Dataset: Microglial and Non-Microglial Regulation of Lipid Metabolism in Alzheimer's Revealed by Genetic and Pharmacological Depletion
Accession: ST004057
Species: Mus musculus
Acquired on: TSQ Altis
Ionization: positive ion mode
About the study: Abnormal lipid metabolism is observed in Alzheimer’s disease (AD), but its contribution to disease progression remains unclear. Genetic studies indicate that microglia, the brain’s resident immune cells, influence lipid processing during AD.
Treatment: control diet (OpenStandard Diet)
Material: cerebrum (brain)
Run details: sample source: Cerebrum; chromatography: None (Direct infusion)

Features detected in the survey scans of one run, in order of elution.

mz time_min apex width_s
699.7 5.95 2.4e5 7
923.1 5.95 2.2e5 4
920.1 5.96 2.5e5 10
622.8 5.96 2.4e5 15
720.5 5.96 2.2e5 6
982.1 5.97 2.5e5 20
990.4 5.97 2.4e5 16
654.2 6.00 2.3e5 5
909.0 6.00 2.1e5 12
979.1 6.01 2.5e5 31
665.7 6.01 2.4e5 35
862.0 6.01 2.3e5 9
600.9 6.01 2.1e5 12
683.9 6.03 2.3e5 7
664.7 6.03 2.3e5 18
644.7 6.03 2.2e5 19
986.7 6.03 2.2e5 9
969.2 6.04 2.5e5 19
829.3 6.04 2.4e5 10
996.6 6.05 2.4e5 10
703.6 6.07 2.5e5 15
880.7 6.07 2.4e5 10
608.6 6.07 2.4e5 16
646.4 6.07 2.3e5 6
872.0 6.07 2.2e5 7
879.8 6.08 2.4e5 10
652.2 6.08 2.3e5 10
643.8 6.08 1.9e5 14
923.6 6.09 2.5e5 14
633.2 6.09 2.5e5 11
925.4 6.09 2.4e5 5
641.9 6.09 2.2e5 6
971.6 6.09 2.1e5 28
623.8 6.09 2.1e5 10
635.4 6.11 2.5e5 16
962.8 6.11 2.0e5 9
966.7 6.11 1.9e5 10
931.5 6.12 2.5e5 32
690.1 6.12 2.3e5 8
975.4 6.12 2.1e5 9
666.2 6.13 2.3e5 28
618.2 6.13 2.3e5 13
940.2 6.15 2.1e5 18
678.3 6.16 2.4e5 11
656.2 6.16 2.3e5 12
660.6 6.16 2.2e5 10
997.3 6.17 2.4e5 17
932.3 6.17 2.4e5 13
689.7 6.17 2.4e5 23
650.6 6.17 2.4e5 4
657.9 6.17 2.3e5 19
887.8 6.17 2.0e5 4
929.2 6.19 2.3e5 40
974.1 6.20 2.2e5 22
958.7 6.21 2.5e5 30
613.8 6.21 2.4e5 11
630.1 6.21 2.4e5 7
955.8 6.21 2.3e5 8
719.2 6.21 2.0e5 6
635.8 6.23 2.5e5 37
859.3 6.23 2.4e5 21
976.6 6.23 2.3e5 19
726.8 6.23 2.3e5 6
920.3 6.23 2.1e5 10
938.0 6.24 2.4e5 34
978.2 6.24 2.2e5 18
988.6 6.25 2.3e5 30
611.8 6.25 1.8e5 7
617.9 6.27 2.2e5 21
702.1 6.27 1.7e5 7
605.0 6.28 2.4e5 19
664.3 6.28 2.3e5 14
928.8 6.28 2.2e5 11
985.1 6.29 2.4e5 17
607.8 6.29 2.4e5 39
984.4 6.31 2.2e5 12
665.9 6.31 2.2e5 6
638.7 6.32 2.4e5 4
663.0 6.33 2.4e5 21
663.9 6.33 2.3e5 4
968.1 6.33 2.3e5 31
658.1 6.33 2.2e5 3
602.8 6.33 2.1e5 7
970.2 6.33 2.1e5 6
948.9 6.35 2.4e5 7
713.8 6.35 2.3e5 6
647.0 6.35 2.1e5 8
664.7 6.36 2.0e5 12
687.9 6.37 2.2e5 7
875.1 6.37 2.0e5 7
993.2 6.39 2.5e5 17
871.2 6.39 2.4e5 17
960.7 6.39 2.0e5 8
714.2 6.40 2.4e5 19
617.0 6.40 2.4e5 10
889.0 6.40 2.2e5 6
640.5 6.41 2.4e5 16
606.5 6.41 1.9e5 8
659.0 6.41 1.8e5 4
961.5 6.43 2.4e5 27
690.8 6.43 2.4e5 26
985.4 6.43 2.4e5 14
946.2 6.43 2.4e5 20
977.2 6.43 2.3e5 28
627.2 6.43 2.3e5 7
671.8 6.43 2.2e5 12
608.2 6.43 2.0e5 16
652.9 6.44 2.4e5 6
642.4 6.44 2.4e5 10
996.2 6.44 2.4e5 9
893.4 6.44 2.4e5 13
688.3 6.44 2.4e5 39
994.7 6.44 2.4e5 10
643.7 6.44 2.1e5 7
705.9 6.47 2.5e5 5
953.3 6.47 2.4e5 26
609.7 6.47 2.4e5 10
892.1 6.47 2.1e5 14
939.7 6.47 2.1e5 6
607.4 6.48 2.3e5 22
890.0 6.48 2.2e5 6
937.1 6.48 2.0e5 15
858.9 6.49 2.4e5 9
716.6 6.49 1.8e5 3
657.9 6.51 2.5e5 9
874.0 6.51 2.5e5 15
851.9 6.51 2.1e5 6
972.6 6.52 2.5e5 8
966.5 6.52 2.4e5 32
619.7 6.52 2.3e5 9
610.5 6.52 2.2e5 18
625.6 6.52 2.0e5 6
988.6 6.53 2.5e5 5
905.2 6.53 2.5e5 18
961.1 6.53 2.4e5 13
962.8 6.53 2.4e5 37
948.4 6.53 2.3e5 18
618.5 6.53 2.2e5 26
612.7 6.53 2.2e5 18
927.9 6.55 2.3e5 14
904.0 6.55 2.2e5 6
656.1 6.55 2.2e5 16
881.0 6.56 2.5e5 22
652.5 6.56 2.4e5 32
687.1 6.56 2.3e5 9
663.8 6.56 2.2e5 27
657.5 6.57 2.5e5 5
972.9 6.57 2.3e5 26
861.3 6.57 2.2e5 11
994.4 6.57 2.1e5 9
602.1 6.57 1.3e5 5
969.2 6.59 2.5e5 19
963.7 6.59 2.5e5 26
606.3 6.59 2.4e5 35
604.4 6.59 2.3e5 15
997.8 6.59 2.2e5 18
612.4 6.59 2.1e5 10
642.9 6.59 2.1e5 14
904.8 6.59 2.0e5 8
627.8 6.60 2.5e5 25
718.2 6.60 2.3e5 9
948.0 6.60 2.2e5 16
636.6 6.60 2.1e5 14
605.0 6.61 2.5e5 15
649.7 6.61 2.3e5 18
996.3 6.61 2.3e5 23
999.4 6.61 2.2e5 14
660.5 6.61 2.1e5 12
980.9 6.61 1.7e5 6
699.2 6.61 1.5e5 7
964.9 6.63 2.5e5 21
715.0 6.63 2.5e5 42
726.2 6.63 2.5e5 9
978.4 6.63 2.2e5 6
650.6 6.64 2.5e5 33
895.0 6.64 2.3e5 18
617.8 6.64 2.2e5 13
931.8 6.65 2.4e5 18
660.9 6.65 2.4e5 12
627.3 6.65 2.3e5 18
857.9 6.65 2.3e5 3
644.3 6.65 2.2e5 14
648.9 6.67 2.2e5 18
997.3 6.67 2.2e5 14
605.9 6.68 1.8e5 7
891.0 6.69 2.5e5 17
964.1 6.69 2.4e5 19
957.0 6.69 2.1e5 6
620.9 6.71 2.5e5 11
689.8 6.71 2.3e5 18
967.0 6.71 2.3e5 14
956.2 6.71 2.1e5 5
640.6 6.71 1.9e5 20
634.4 6.72 2.3e5 17
612.0 6.72 2.3e5 9
950.2 6.73 2.5e5 10
962.1 6.73 2.5e5 30
937.2 6.73 2.4e5 11
892.1 6.73 2.4e5 14
638.6 6.73 2.2e5 10
971.9 6.73 2.2e5 6
926.2 6.73 2.1e5 13
876.3 6.75 2.4e5 10
940.0 6.75 2.4e5 15
667.2 6.75 2.3e5 10
618.1 6.75 2.0e5 9
699.0 6.76 2.5e5 11
661.9 6.76 2.2e5 29
688.9 6.76 2.0e5 11
859.1 6.77 2.4e5 13
888.3 6.77 2.4e5 10
687.1 6.77 2.4e5 14
702.2 6.77 2.4e5 19
996.8 6.77 2.4e5 15
729.3 6.77 2.3e5 6
648.3 6.77 2.3e5 10
624.7 6.77 1.9e5 9
690.7 6.77 1.8e5 9
987.9 6.79 2.3e5 10
995.8 6.79 2.2e5 20
961.6 6.79 2.2e5 9
716.8 6.79 2.2e5 6
982.5 6.79 2.2e5 9
639.6 6.79 2.0e5 14
945.2 6.79 2.0e5 6
905.3 6.79 1.7e5 6
973.5 6.80 2.4e5 7
640.2 6.80 1.9e5 25
857.1 6.81 2.5e5 15
901.2 6.81 2.2e5 10
955.1 6.81 1.8e5 9
644.1 6.81 1.7e5 13
729.0 6.83 2.1e5 6
978.2 6.83 2.1e5 8
603.8 6.83 2.0e5 9
980.9 6.83 1.9e5 4
685.7 6.83 1.8e5 15
994.1 6.84 2.3e5 18
706.4 6.84 2.3e5 14
872.9 6.84 2.3e5 6
671.0 6.84 2.3e5 18
917.4 6.84 2.3e5 6
851.9 6.84 2.2e5 8
958.7 6.84 2.2e5 9
714.0 6.84 2.1e5 6
893.9 6.84 2.0e5 5
958.2 6.85 2.5e5 14
621.8 6.85 1.9e5 7
602.1 6.85 1.8e5 9
893.0 6.85 1.5e5 9
962.4 6.87 2.3e5 8
910.8 6.87 2.2e5 17
888.0 6.87 2.1e5 6
998.2 6.87 1.9e5 18
973.7 6.87 1.8e5 5
953.9 6.88 2.0e5 15
967.7 6.88 2.0e5 18
920.9 6.88 2.0e5 2
671.8 6.88 2.0e5 18
602.8 6.88 1.9e5 4
643.1 6.88 1.6e5 6
676.5 6.89 2.3e5 10
990.2 6.89 2.3e5 4
957.1 6.89 1.9e5 10
604.8 6.89 1.8e5 7
918.3 6.91 2.3e5 5
928.3 6.92 2.4e5 6
716.0 6.92 2.1e5 4
875.3 6.95 2.4e5 3
997.7 6.95 1.3e5 3
